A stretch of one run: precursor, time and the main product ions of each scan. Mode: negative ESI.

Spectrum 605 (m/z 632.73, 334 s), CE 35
548.28 [100]
464.37 [32]
380.56 [7]
586.78 [5]
546.60 [4]

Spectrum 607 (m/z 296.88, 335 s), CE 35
128.89 [100]
212.67 [44]
213.91 [5]

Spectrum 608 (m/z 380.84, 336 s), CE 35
296.67 [100]
169.97 [64]
378.90 [38]
361.95 [26]
363.89 [11]
172.03 [8]
360.86 [7]
362.88 [7]
212.82 [6]
245.10 [5]
171.03 [5]
234.89 [4]

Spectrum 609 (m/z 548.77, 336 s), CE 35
462.65 [100]
378.85 [52]
463.82 [33]
464.82 [19]
501.46 [16]
529.73 [14]
362.94 [11]
530.83 [6]
465.70 [5]
531.76 [4]

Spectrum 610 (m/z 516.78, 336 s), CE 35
496.73 [100]
499.66 [79]
497.84 [70]
498.78 [50]
379.04 [18]
345.81 [14]
382.95 [13]
381.96 [13]
343.81 [10]
383.65 [5]
419.97 [4]

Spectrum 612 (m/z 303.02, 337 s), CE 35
131.92 [100]
133.00 [4]

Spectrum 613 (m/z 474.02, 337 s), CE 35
340.85 [100]
302.92 [44]

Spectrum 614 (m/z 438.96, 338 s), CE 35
302.90 [100]
305.79 [80]
132.00 [16]
304.02 [9]
267.85 [4]

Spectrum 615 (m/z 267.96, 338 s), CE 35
131.93 [100]
132.94 [5]

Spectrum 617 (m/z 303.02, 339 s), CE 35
131.90 [100]
133.02 [4]

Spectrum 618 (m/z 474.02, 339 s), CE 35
340.82 [100]
303.01 [49]

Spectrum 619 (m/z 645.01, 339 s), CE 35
511.56 [100]
378.96 [5]

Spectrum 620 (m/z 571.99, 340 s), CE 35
472.98 [100]
438.06 [83]
438.74 [66]
363.00 [46]
305.06 [30]
408.13 [26]
473.86 [19]
333.97 [15]
253.10 [11]
302.96 [10]
511.58 [10]
459.20 [8]
370.60 [8]
472.38 [8]

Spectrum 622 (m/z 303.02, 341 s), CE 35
131.95 [100]
132.97 [5]

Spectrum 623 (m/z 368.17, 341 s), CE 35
131.94 [100]

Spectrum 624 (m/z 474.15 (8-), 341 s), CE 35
340.92 [100]
302.97 [57]
297.01 [10]

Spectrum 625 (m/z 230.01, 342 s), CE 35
131.91 [100]

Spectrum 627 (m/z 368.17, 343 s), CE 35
131.91 [100]

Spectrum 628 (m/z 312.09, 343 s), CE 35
131.91 [100]

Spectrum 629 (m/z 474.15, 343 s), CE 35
340.93 [100]
303.07 [35]
297.08 [23]
455.15 [11]
192.87 [9]
379.13 [5]
237.04 [4]

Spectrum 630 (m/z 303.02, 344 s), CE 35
131.90 [100]
242.07 [4]

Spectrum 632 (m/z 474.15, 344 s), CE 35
297.11 [100]
340.89 [89]
455.20 [50]
192.80 [32]
303.07 [29]
293.85 [25]
290.99 [21]
321.91 [20]
298.16 [15]
378.78 [8]
458.61 [8]
386.21 [7]
272.23 [7]
397.21 [6]

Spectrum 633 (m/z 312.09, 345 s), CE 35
131.87 [100]

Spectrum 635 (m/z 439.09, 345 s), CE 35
258.98 [100]
341.11 [36]
421.05 [28]
276.97 [22]
179.00 [8]
161.16 [7]

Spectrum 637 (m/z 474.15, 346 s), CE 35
341.04 [100]
298.01 [95]
297.11 [94]
290.81 [88]
455.21 [75]
397.06 [46]
414.02 [43]
429.27 [35]
160.86 [31]
312.10 [25]

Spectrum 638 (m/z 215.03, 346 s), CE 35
178.91 [100]
179.91 [5]

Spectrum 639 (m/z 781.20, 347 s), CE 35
439.03 [100]

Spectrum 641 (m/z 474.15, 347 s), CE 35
297.09 [100]
341.00 [57]
455.12 [55]
321.95 [40]
342.40 [37]
379.08 [25]
339.00 [22]
325.14 [17]
293.82 [14]
321.26 [13]
397.03 [12]
189.82 [10]

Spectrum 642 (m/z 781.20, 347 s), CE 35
439.11 [100]

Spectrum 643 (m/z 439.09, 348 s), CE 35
259.04 [100]
341.16 [47]
421.07 [30]
277.04 [21]
342.20 [5]
278.02 [5]

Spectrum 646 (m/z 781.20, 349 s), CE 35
438.99 [100]

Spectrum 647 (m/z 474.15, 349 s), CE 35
297.12 [100]
455.11 [59]
302.78 [20]
298.14 [18]
341.28 [18]
323.27 [13]
294.14 [12]
143.51 [11]
266.24 [11]
322.26 [11]
399.14 [9]

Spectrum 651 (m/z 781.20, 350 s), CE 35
439.01 [100]

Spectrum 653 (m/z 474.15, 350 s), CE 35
341.03 [100]
297.07 [63]
311.05 [61]
258.94 [52]
379.94 [43]
251.70 [40]
342.16 [39]
412.24 [37]
293.16 [35]
353.71 [26]
384.79 [19]

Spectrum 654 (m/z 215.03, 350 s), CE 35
178.92 [100]
179.99 [6]
161.05 [5]

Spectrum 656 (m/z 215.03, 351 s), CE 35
178.91 [100]
161.01 [6]
180.01 [5]

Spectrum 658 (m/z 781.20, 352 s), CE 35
438.95 [100]

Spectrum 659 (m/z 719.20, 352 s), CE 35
376.94 [100]
341.05 [10]

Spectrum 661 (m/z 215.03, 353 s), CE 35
178.86 [100]
160.99 [5]

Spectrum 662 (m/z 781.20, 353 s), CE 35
438.96 [100]

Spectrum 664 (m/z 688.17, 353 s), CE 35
345.96 [100]

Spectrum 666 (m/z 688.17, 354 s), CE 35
345.93 [100]

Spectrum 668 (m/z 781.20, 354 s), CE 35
439.10 [100]

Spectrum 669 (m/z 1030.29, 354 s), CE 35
687.85 [100]
346.11 [29]

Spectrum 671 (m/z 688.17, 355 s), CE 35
345.95 [100]

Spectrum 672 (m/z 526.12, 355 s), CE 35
345.95 [100]

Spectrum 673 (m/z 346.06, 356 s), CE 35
210.99 [100]
165.12 [12]
150.94 [11]
212.05 [4]

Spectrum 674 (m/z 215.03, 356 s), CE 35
178.94 [100]
179.99 [6]
161.06 [5]

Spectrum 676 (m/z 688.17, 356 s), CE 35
345.98 [100]

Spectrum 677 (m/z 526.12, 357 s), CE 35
345.96 [100]

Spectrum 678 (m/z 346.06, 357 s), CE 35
210.89 [100]
150.99 [12]
165.00 [9]
192.90 [6]
211.88 [6]

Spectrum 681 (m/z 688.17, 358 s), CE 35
345.99 [100]

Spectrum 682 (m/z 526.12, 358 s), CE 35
346.01 [100]

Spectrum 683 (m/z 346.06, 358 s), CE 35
210.88 [100]
164.98 [14]
150.92 [10]
192.89 [6]
211.96 [6]

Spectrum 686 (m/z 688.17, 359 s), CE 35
345.94 [100]

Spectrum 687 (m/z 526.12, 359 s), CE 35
345.98 [100]

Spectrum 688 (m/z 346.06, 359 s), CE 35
210.97 [100]
164.96 [10]
150.99 [10]
192.95 [8]

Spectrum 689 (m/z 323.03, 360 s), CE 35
210.96 [100]
280.06 [26]
96.92 [10]
211.98 [7]
150.97 [4]
138.87 [4]

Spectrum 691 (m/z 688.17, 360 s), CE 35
345.96 [100]

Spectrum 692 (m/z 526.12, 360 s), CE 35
345.97 [100]

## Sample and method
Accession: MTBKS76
